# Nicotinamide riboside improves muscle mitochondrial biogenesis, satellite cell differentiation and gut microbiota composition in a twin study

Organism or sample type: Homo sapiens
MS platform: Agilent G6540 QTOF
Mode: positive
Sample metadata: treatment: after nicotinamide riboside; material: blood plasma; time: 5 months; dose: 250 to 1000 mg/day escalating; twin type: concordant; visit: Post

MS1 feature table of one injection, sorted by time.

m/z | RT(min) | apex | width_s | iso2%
371.212 | 7.14 | 1.1e3 | 2 | -
333.299 | 7.14 | 5.5e2 | 23 | -
279.158 | 7.14 | 4.0e2 | 14 | -
707.489 | 7.14 | 3.7e2 | 13 | -
133.076 | 7.14 | 3.7e2 | 7 | -
116.071 | 7.15 | 1.1e3 | 4 | -
130.098 | 7.15 | 7.8e2 | 3 | -
199.129 | 7.15 | 6.7e2 | 6 | -
277.044 | 7.15 | 5.2e2 | 2 | -
179.090 | 7.15 | 4.7e2 | 4 | -
377.324 | 7.15 | 4.6e2 | 28 | -
521.128 | 7.16 | 4.8e2 | 4 | -
237.233 | 7.17 | 5.5e2 | 26 | -
193.142 | 7.18 | 9.0e2 | 9 | -
644.489 | 7.18 | 4.4e2 | 4 | -
146.080 | 7.18 | 3.8e2 | 9 | -
227.175 | 7.19 | 9.6e2 | 18 | -
114.055 | 7.19 | 7.4e2 | 8 | -
181.133 | 7.19 | 3.9e2 | 10 | -
571.456 | 7.20 | 3.8e2 | 10 | -
184.985 | 7.21 | 7.4e2 | 14 | -
174.956 | 7.21 | 3.8e2 | 5 | -
111.056 | 7.22 | 6.3e2 | 5 | -
223.989 | 7.23 | 4.2e2 | 6 | -
165.111 | 7.23 | 4.1e2 | 21 | -
172.955 | 7.24 | 4.5e2 | 6 | -
132.102 | 7.25 | 1.3e3 | 3 | -
167.013 | 7.26 | 7.2e2 | 13 | -
103.050 | 7.26 | 4.0e2 | 15 | -
147.983 | 7.26 | 4.0e2 | 9 | -
123.055 | 7.27 | 5.3e2 | 12 | -
203.062 | 7.27 | 5.2e2 | 5 | -
340.352 | 7.27 | 4.7e2 | 5 | -
378.324 | 7.27 | 4.7e2 | 4 | -
416.145 | 7.27 | 4.3e2 | 5 | -
527.431 | 7.27 | 3.8e2 | 4 | -
129.102 | 7.29 | 1.9e3 | 2 | -
382.379 | 7.29 | 1.2e3 | 62 | -
169.094 | 7.29 | 1.1e3 | 3 | -
347.138 | 7.29 | 1.0e3 | 3 | -
